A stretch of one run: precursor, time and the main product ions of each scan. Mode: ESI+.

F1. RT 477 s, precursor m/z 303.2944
{80.948, 10}
{103.074, 38}
{117.095, 22}
{117.962, 26}
{123.087, 21}
{123.114, 28}
{124.123, 33}
{135.936, 20}
{229.897, 19}
{261.910, 20}
{268.200, 19}
{281.914, 16}
{285.237, 17}
{285.271, 100}
{286.277, 52}
{288.329, 12}
{301.147, 34}
{303.296, 21}

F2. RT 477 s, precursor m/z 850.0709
{166.054, 19}
{184.069, 18}
{241.142, 11}
{262.261, 34}
{272.879, 19}
{299.060, 16}
{299.951, 24}
{319.908, 15}
{353.252, 18}
{374.102, 13}
{390.951, 17}
{391.997, 28}
{401.244, 21}
{447.385, 12}
{544.158, 13}
{554.676, 15}
{569.299, 26}
{583.926, 17}
{597.385, 13}
{655.936, 12}
{665.473, 15}
{730.425, 17}
{772.436, 12}
{808.010, 100}
{808.983, 44}
{825.275, 13}
{848.482, 15}
{848.545, 21}

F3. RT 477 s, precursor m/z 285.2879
{75.045, 53}
{81.074, 47}
{89.063, 95}
{101.059, 60}
{103.063, 55}
{103.081, 43}
{107.091, 55}
{109.102, 45}
{117.090, 39}
{121.088, 48}
{127.158, 38}
{129.082, 40}
{140.111, 41}
{149.126, 79}
{151.153, 38}
{171.146, 55}
{177.164, 71}
{191.153, 46}
{191.181, 100}
{215.231, 88}
{227.195, 58}
{243.881, 53}
{249.253, 53}
{261.887, 57}
{263.896, 66}
{266.270, 64}
{279.089, 42}
{281.259, 40}

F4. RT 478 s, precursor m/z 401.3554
{94.080, 58}
{146.111, 49}
{159.112, 36}
{169.069, 18}
{175.128, 38}
{189.129, 32}
{191.108, 48}
{197.127, 30}
{204.032, 51}
{243.127, 68}
{280.026, 41}
{287.234, 22}
{289.868, 20}
{292.139, 17}
{302.805, 51}
{313.108, 46}
{331.954, 48}
{341.796, 42}
{367.276, 44}
{383.306, 32}
{385.322, 66}
{399.199, 41}
{399.256, 37}
{399.317, 100}

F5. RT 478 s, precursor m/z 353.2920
{75.025, 19}
{99.116, 4}
{117.077, 15}
{147.082, 33}
{184.070, 19}
{193.198, 20}
{214.028, 14}
{233.189, 10}
{275.271, 17}
{281.298, 8}
{295.269, 4}
{313.237, 14}
{313.311, 14}
{319.227, 17}
{331.300, 100}
{332.270, 10}
{332.311, 20}
{351.178, 11}
{353.287, 57}

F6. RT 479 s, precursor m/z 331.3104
{114.138, 73}
{146.965, 100}
{231.224, 54}
{238.923, 29}
{272.152, 47}
{274.028, 91}
{313.301, 69}

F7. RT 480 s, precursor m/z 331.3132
{125.135, 57}
{129.074, 31}
{141.166, 44}
{147.081, 35}
{153.110, 29}
{198.989, 46}
{256.054, 24}
{264.887, 21}
{313.292, 100}
{329.234, 34}

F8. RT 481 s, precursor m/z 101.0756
{100.508, 23}
{101.071, 100}

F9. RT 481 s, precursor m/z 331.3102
{89.054, 34}
{95.016, 64}
{137.024, 64}
{138.911, 63}
{147.088, 59}
{273.227, 21}
{295.272, 60}
{295.303, 66}
{309.148, 69}
{309.271, 35}
{313.292, 55}
{314.293, 100}
{329.166, 79}

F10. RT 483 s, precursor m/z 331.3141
{85.105, 98}
{99.053, 99}
{111.061, 75}
{115.095, 66}
{270.962, 55}
{313.282, 100}

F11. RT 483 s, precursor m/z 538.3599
{120.067, 16}
{152.032, 19}
{155.111, 8}
{166.075, 17}
{169.060, 20}
{184.074, 19}
{214.984, 28}
{223.055, 22}
{230.979, 23}
{251.127, 20}
{254.244, 16}
{267.063, 15}
{282.278, 46}
{306.996, 20}
{311.302, 13}
{371.112, 17}
{393.303, 100}
{394.158, 7}
{395.303, 6}
{412.356, 15}
{419.367, 18}
{441.215, 21}
{463.928, 5}
{478.322, 9}
{497.272, 15}
{519.271, 13}

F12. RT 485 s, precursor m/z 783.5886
{89.055, 2}
{111.049, 2}
{393.298, 100}
{394.212, 2}
{394.305, 27}
{395.299, 4}
{413.265, 51}
{414.269, 12}
{415.278, 3}
{449.727, 2}
{578.329, 2}

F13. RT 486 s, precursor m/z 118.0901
{116.971, 15}
{117.967, 27}
{118.088, 100}
{118.125, 8}

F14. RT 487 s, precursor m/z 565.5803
{99.045, 11}
{109.102, 47}
{184.076, 18}
{190.112, 23}
{281.170, 3}
{281.295, 46}
{282.276, 100}
{283.276, 14}
{299.307, 25}
{301.306, 12}
{309.206, 6}
{309.323, 5}
{310.225, 13}
{310.311, 86}
{311.312, 30}
{327.329, 8}
{332.990, 13}
{352.100, 10}
{407.316, 12}
{437.715, 12}
{459.308, 9}
{479.715, 5}
{481.863, 6}
{494.060, 8}
{499.778, 15}
{523.038, 13}
{527.315, 9}
{547.553, 14}

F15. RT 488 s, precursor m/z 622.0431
{227.932, 16}
{246.924, 11}
{248.918, 14}
{267.771, 10}
{269.937, 12}
{274.931, 13}
{287.945, 11}
{289.948, 12}
{290.927, 29}
{292.925, 14}
{293.949, 11}
{331.946, 10}
{333.939, 15}
{336.948, 12}
{351.975, 11}
{352.139, 11}
{353.257, 11}
{353.963, 19}
{393.968, 37}
{398.954, 14}
{412.981, 10}
{455.993, 16}
{475.988, 11}
{477.994, 15}
{540.003, 100}
{541.008, 29}
{558.014, 28}
{603.565, 11}

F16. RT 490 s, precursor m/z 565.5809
{123.117, 29}
{159.007, 28}
{175.030, 23}
{183.060, 31}
{222.139, 30}
{281.300, 43}
{282.283, 100}
{299.304, 29}
{309.312, 24}
{309.334, 29}
{310.303, 75}
{311.324, 17}
{316.353, 10}
{352.872, 19}
{416.709, 16}
{421.264, 14}
{447.075, 13}
{459.385, 19}
{546.330, 7}
{547.234, 14}
{549.544, 24}
{563.118, 16}
{563.234, 7}
{563.362, 24}
{563.448, 21}
{563.537, 13}
{563.580, 9}

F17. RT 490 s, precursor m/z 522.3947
{111.048, 23}
{155.011, 31}
{155.112, 44}
{184.071, 32}
{281.308, 35}
{290.830, 36}
{317.925, 8}
{329.013, 30}
{350.375, 29}
{352.741, 42}
{354.294, 5}
{393.288, 23}
{437.716, 25}
{453.222, 23}
{459.838, 27}
{478.708, 34}
{505.349, 23}
{520.402, 21}
{522.390, 100}

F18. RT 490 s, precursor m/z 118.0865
{118.089, 100}
{118.116, 20}
{118.201, 3}

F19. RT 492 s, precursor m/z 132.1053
{86.097, 100}
{87.103, 32}
{100.011, 42}
{111.026, 39}
{115.969, 47}
{126.962, 27}

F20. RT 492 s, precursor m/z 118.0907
{117.957, 16}
{118.091, 100}
{118.255, 13}

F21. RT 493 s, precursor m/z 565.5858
{168.032, 15}
{209.071, 19}
{223.972, 12}
{229.034, 19}
{240.001, 8}
{267.122, 3}
{272.114, 13}
{276.011, 9}
{282.281, 91}
{283.288, 17}
{299.299, 7}
{301.330, 13}
{309.330, 4}
{310.310, 100}
{311.315, 15}
{327.343, 14}
{344.234, 2}
{349.264, 11}
{385.349, 12}
{417.150, 10}
{449.428, 14}
{547.978, 3}

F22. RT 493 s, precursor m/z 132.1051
{86.095, 100}
{87.096, 20}
{88.003, 30}
{116.970, 14}
{132.102, 99}

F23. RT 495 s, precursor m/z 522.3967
{99.083, 16}
{177.044, 6}
{271.103, 9}
{350.376, 40}
{364.160, 11}
{368.406, 32}
{385.348, 8}
{405.217, 10}
{455.732, 5}
{459.804, 14}
{485.092, 11}
{495.961, 3}
{504.330, 8}
{519.303, 15}
{522.392, 100}

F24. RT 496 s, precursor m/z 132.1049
{86.082, 11}
{86.098, 29}
{112.015, 13}
{132.103, 100}

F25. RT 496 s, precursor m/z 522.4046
{104.111, 22}
{142.030, 24}
{155.011, 27}
{195.139, 6}
{281.309, 22}
{330.775, 25}
{350.380, 100}
{351.382, 48}
{363.163, 24}
{368.382, 6}
{421.276, 11}
{443.653, 15}
{445.270, 28}
{448.359, 26}
{461.388, 13}
{479.337, 21}
{480.363, 19}
{506.377, 8}
{514.839, 18}
{519.990, 4}

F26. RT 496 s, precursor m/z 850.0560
{171.030, 19}
{184.076, 100}
{205.111, 17}
{221.750, 13}
{231.141, 19}
{250.272, 37}
{303.072, 15}
{355.078, 12}
{371.089, 13}
{376.907, 12}
{391.945, 16}
{459.245, 22}
{490.978, 24}
{524.512, 18}
{525.513, 17}
{546.630, 14}
{560.167, 15}
{563.938, 16}
{587.552, 14}
{684.651, 17}
{693.965, 16}
{711.148, 12}
{803.669, 16}
{807.998, 71}
{808.984, 21}
{830.631, 15}
{845.686, 12}
{850.057, 44}

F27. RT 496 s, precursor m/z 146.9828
{122.966, 53}
{123.962, 100}
{133.969, 77}

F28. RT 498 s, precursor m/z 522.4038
{155.010, 60}
{169.086, 33}
{171.141, 49}
{185.080, 12}
{222.143, 25}
{225.044, 41}
{239.092, 40}
{280.851, 18}
{283.046, 25}
{299.188, 23}
{331.044, 27}
{350.377, 100}
{353.765, 19}
{358.820, 25}
{368.698, 23}
{429.203, 23}
{442.700, 25}
{451.935, 32}
{462.309, 23}
{476.357, 23}
{479.341, 31}
{502.002, 19}
{504.370, 26}
{504.404, 23}
{505.462, 46}

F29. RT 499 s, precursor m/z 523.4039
{124.023, 44}
{163.908, 63}
{175.067, 35}
{185.068, 41}
{212.237, 52}
{221.985, 43}
{231.070, 37}
{256.263, 29}
{276.078, 35}
{306.309, 38}
{350.375, 69}
{351.180, 28}
{351.391, 19}
{352.374, 44}
{368.404, 43}
{372.839, 35}
{372.862, 26}
{378.013, 26}
{421.255, 16}
{448.860, 44}
{493.184, 27}
{496.827, 19}
{499.828, 7}
{504.340, 22}
{504.380, 58}
{505.347, 44}
{523.400, 100}

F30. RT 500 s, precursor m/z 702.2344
{184.076, 100}
{210.020, 25}
{216.143, 20}
{226.048, 21}
{263.242, 23}
{266.996, 18}
{268.972, 24}
{282.050, 34}
{299.064, 28}
{342.010, 27}
{355.076, 39}
{356.074, 36}
{357.076, 29}
{369.359, 43}
{369.804, 23}
{370.391, 39}
{371.095, 52}
{372.097, 32}
{372.131, 32}
{373.120, 20}
{376.324, 23}
{388.753, 21}
{429.090, 31}
{445.130, 27}
{512.245, 24}
{520.181, 20}
{650.805, 20}
{699.473, 19}

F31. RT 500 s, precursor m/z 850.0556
{154.084, 17}
{170.094, 22}
{184.072, 66}
{295.972, 17}
{299.927, 21}
{305.978, 24}
{319.929, 23}
{326.903, 20}
{359.938, 38}
{361.274, 26}
{441.297, 18}
{471.951, 21}
{496.345, 19}
{508.700, 29}
{514.683, 23}
{519.318, 20}
{655.960, 17}
{675.994, 24}
{679.468, 17}
{684.644, 17}
{695.785, 19}
{784.889, 18}
{808.008, 100}
{808.969, 21}
{832.564, 18}
{832.590, 23}
{833.565, 30}
{835.624, 17}

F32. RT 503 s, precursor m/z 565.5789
{151.149, 16}
{154.023, 5}
{184.890, 22}
{216.896, 6}
{249.105, 15}
{252.270, 16}
{271.975, 26}
{282.283, 100}
{284.302, 18}
{299.307, 27}
{309.343, 18}
{310.313, 92}
{311.322, 22}
{327.335, 34}
{329.333, 14}
{339.152, 26}
{357.142, 19}
{361.277, 14}
{417.867, 14}
{418.362, 14}
{446.713, 10}
{503.467, 23}
{539.102, 11}
{541.976, 16}
{547.457, 21}
{548.525, 25}
{563.399, 12}
{563.438, 9}

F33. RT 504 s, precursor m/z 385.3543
{117.054, 62}
{151.145, 44}
{161.134, 82}
{163.113, 42}
{205.198, 23}
{227.181, 19}
{235.147, 30}
{255.210, 47}
{262.262, 46}
{281.294, 38}
{338.334, 38}
{340.343, 49}
{349.309, 32}
{353.836, 32}
{367.334, 100}
{368.336, 52}
{383.256, 31}
{383.326, 72}

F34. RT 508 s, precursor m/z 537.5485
{192.010, 6}
{281.293, 16}
{282.277, 100}
{283.286, 8}
{285.992, 3}
{299.298, 20}
{300.924, 2}
{309.118, 6}
{310.327, 8}
{363.183, 6}
{371.165, 6}
{394.206, 8}
{420.241, 4}
{471.977, 5}
{474.333, 4}
{475.283, 9}
{477.428, 4}
{479.255, 4}
{493.448, 5}
{498.284, 6}
{501.074, 5}
{520.985, 6}
{521.128, 4}
{535.402, 6}

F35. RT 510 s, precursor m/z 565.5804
{82.064, 53}
{86.096, 33}
{109.066, 26}
{150.034, 24}
{151.016, 36}
{162.104, 24}
{168.032, 25}
{184.069, 17}
{233.231, 38}
{261.191, 29}
{265.140, 21}
{281.296, 22}
{282.281, 100}
{283.268, 31}
{299.303, 24}
{309.325, 47}
{310.311, 47}
{378.735, 12}
{379.166, 22}
{390.744, 20}
{397.175, 24}
{507.361, 21}
{547.121, 13}
{547.554, 24}
{548.527, 48}
{563.123, 40}
{563.437, 18}
{563.504, 29}

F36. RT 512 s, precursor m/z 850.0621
{164.921, 15}
{165.139, 13}
{167.052, 16}
{184.071, 27}
{201.054, 13}
{205.141, 13}
{212.967, 19}
{227.931, 12}
{264.135, 13}
{281.047, 15}
{282.155, 16}
{359.022, 13}
{359.948, 11}
{369.347, 14}
{411.241, 11}
{440.207, 11}
{445.135, 15}
{503.409, 12}
{559.514, 13}
{560.560, 14}
{576.450, 15}
{623.782, 14}
{667.316, 13}
{807.937, 14}
{808.002, 100}
{808.994, 12}
{831.597, 15}
{850.052, 47}

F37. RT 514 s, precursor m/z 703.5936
{101.068, 13}
{166.080, 12}
{184.072, 100}
{185.072, 13}
{194.028, 10}
{224.043, 8}
{229.195, 10}
{247.252, 12}
{273.222, 9}
{283.041, 9}
{284.287, 13}
{285.007, 10}
{297.088, 9}
{303.836, 10}
{335.219, 14}
{335.972, 10}
{369.349, 15}
{397.296, 10}
{445.124, 10}
{456.358, 10}
{490.964, 13}
{503.483, 9}
{559.522, 40}
{560.520, 30}
{594.462, 9}
{678.036, 9}
{701.567, 13}
{701.628, 11}

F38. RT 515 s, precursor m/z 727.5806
{168.035, 24}
{216.996, 21}
{273.251, 23}
{279.093, 22}
{282.275, 29}
{295.908, 38}
{297.812, 28}
{309.158, 23}
{311.668, 20}
{319.148, 36}
{359.216, 100}
{360.238, 31}
{361.228, 37}
{361.270, 53}
{362.281, 21}
{363.278, 33}
{364.258, 44}
{383.333, 27}
{386.730, 31}
{425.253, 36}
{455.297, 20}
{459.206, 26}
{542.482, 61}
{584.906, 20}
{615.420, 34}
{666.473, 21}
{667.548, 24}
{725.559, 76}

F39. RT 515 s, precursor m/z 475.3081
{127.078, 43}
{135.078, 34}
{177.060, 25}
{235.132, 25}
{251.044, 100}
{252.049, 34}
{307.097, 10}
{308.107, 24}
{315.096, 34}
{335.217, 4}
{363.172, 34}
{364.175, 27}
{417.334, 21}
{419.236, 64}
{420.226, 30}
{438.307, 23}
{454.931, 11}
{473.328, 32}

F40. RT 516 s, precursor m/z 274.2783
{123.086, 100}
{202.039, 59}

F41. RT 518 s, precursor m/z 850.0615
{184.073, 42}
{217.032, 23}
{221.076, 31}
{249.079, 23}
{293.194, 23}
{313.115, 18}
{355.077, 38}
{369.347, 41}
{374.084, 23}
{408.300, 25}
{424.740, 29}
{431.179, 27}
{436.208, 21}
{436.277, 30}
{443.378, 19}
{449.348, 21}
{475.386, 24}
{520.232, 19}
{523.475, 20}
{560.517, 26}
{573.030, 30}
{615.131, 20}
{685.701, 22}
{707.584, 20}
{807.993, 100}
{808.990, 37}
{810.761, 18}
{850.063, 35}

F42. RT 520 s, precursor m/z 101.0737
{101.074, 100}

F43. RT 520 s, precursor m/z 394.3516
{158.954, 9}
{190.892, 7}
{267.128, 9}
{284.051, 2}
{322.257, 5}
{333.242, 12}
{377.201, 12}
{394.348, 100}

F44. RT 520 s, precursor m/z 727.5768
{191.902, 17}
{196.068, 23}
{248.099, 25}
{254.980, 15}
{271.923, 8}
{320.220, 15}
{357.220, 25}
{359.167, 42}
{359.216, 100}
{360.227, 63}
{361.122, 26}
{362.721, 10}
{364.271, 28}
{369.363, 22}
{371.311, 30}
{383.327, 37}
{384.762, 19}
{391.318, 19}
{455.171, 16}
{468.163, 12}
{580.447, 25}
{583.501, 14}
{647.413, 13}
{666.487, 27}
{667.499, 33}
{724.523, 36}
{725.566, 39}
{725.615, 37}

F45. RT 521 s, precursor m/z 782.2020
{159.126, 15}
{184.077, 48}
{204.088, 19}
{224.068, 16}
{240.832, 16}
{285.054, 15}
{315.908, 15}
{323.222, 10}
{342.143, 15}
{343.018, 13}
{344.013, 11}
{355.048, 10}
{362.034, 16}
{367.349, 17}
{369.347, 19}
{373.094, 26}
{373.125, 11}
{374.076, 11}
{389.198, 20}
{415.014, 10}
{417.997, 12}
{419.048, 26}
{489.409, 15}
{519.377, 10}
{544.005, 15}
{727.561, 19}
{762.616, 11}
{782.194, 100}

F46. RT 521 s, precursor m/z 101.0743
{100.078, 12}
{101.072, 100}

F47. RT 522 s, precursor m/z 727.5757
{165.168, 11}
{253.107, 10}
{257.037, 12}
{266.290, 11}
{274.993, 14}
{277.169, 11}
{279.267, 10}
{341.200, 11}
{356.309, 13}
{357.205, 9}
{359.223, 48}
{364.288, 18}
{367.088, 10}
{370.347, 11}
{383.325, 11}
{385.299, 11}
{385.728, 18}
{398.245, 11}
{415.329, 11}
{424.714, 10}
{427.739, 13}
{471.371, 10}
{520.648, 11}
{667.494, 10}
{724.403, 13}
{725.552, 14}
{725.808, 10}
{727.565, 100}

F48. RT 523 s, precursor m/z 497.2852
{152.195, 5}
{180.109, 5}
{197.078, 19}
{247.171, 18}
{262.098, 21}
{263.124, 15}
{302.817, 18}
{331.101, 13}
{372.350, 14}
{430.993, 16}
{440.135, 18}
{441.211, 26}
{442.224, 14}
{483.423, 17}
{497.279, 100}

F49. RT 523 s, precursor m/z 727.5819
{105.072, 24}
{135.049, 25}
{161.124, 22}
{184.075, 15}
{190.120, 20}
{195.141, 20}
{217.999, 18}
{279.081, 23}
{296.104, 15}
{309.843, 17}
{314.273, 19}
{326.779, 24}
{343.996, 14}
{345.158, 14}
{357.205, 38}
{359.213, 100}
{360.225, 25}
{365.267, 14}
{371.165, 21}
{376.216, 22}
{458.348, 16}
{459.312, 15}
{536.299, 15}
{543.488, 13}
{560.608, 15}
{667.458, 28}
{700.033, 14}
{725.542, 42}

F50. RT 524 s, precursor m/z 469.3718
{109.077, 20}
{143.007, 21}
{159.125, 25}
{168.041, 41}
{173.987, 9}
{184.877, 28}
{260.862, 19}
{267.225, 19}
{272.964, 22}
{284.089, 21}
{284.805, 9}
{310.301, 18}
{320.964, 18}
{410.169, 15}
{411.872, 23}
{427.059, 19}
{467.357, 20}
{469.372, 100}

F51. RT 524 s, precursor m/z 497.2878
{123.043, 21}
{232.993, 11}
{251.248, 18}
{265.134, 12}
{279.136, 21}
{284.813, 26}
{363.215, 13}
{379.178, 17}
{385.263, 21}
{400.403, 14}
{422.407, 17}
{427.335, 13}
{441.206, 14}
{476.450, 11}
{478.267, 15}
{494.585, 12}
{495.406, 20}
{497.280, 100}

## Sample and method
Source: Homo sapiens
MS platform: maXis
Study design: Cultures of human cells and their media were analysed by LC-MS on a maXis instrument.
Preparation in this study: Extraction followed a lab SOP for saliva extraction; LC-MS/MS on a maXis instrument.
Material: cell culture
Method: maXis
Title: Human cell cultures
Tags: cell cultures, media
Repository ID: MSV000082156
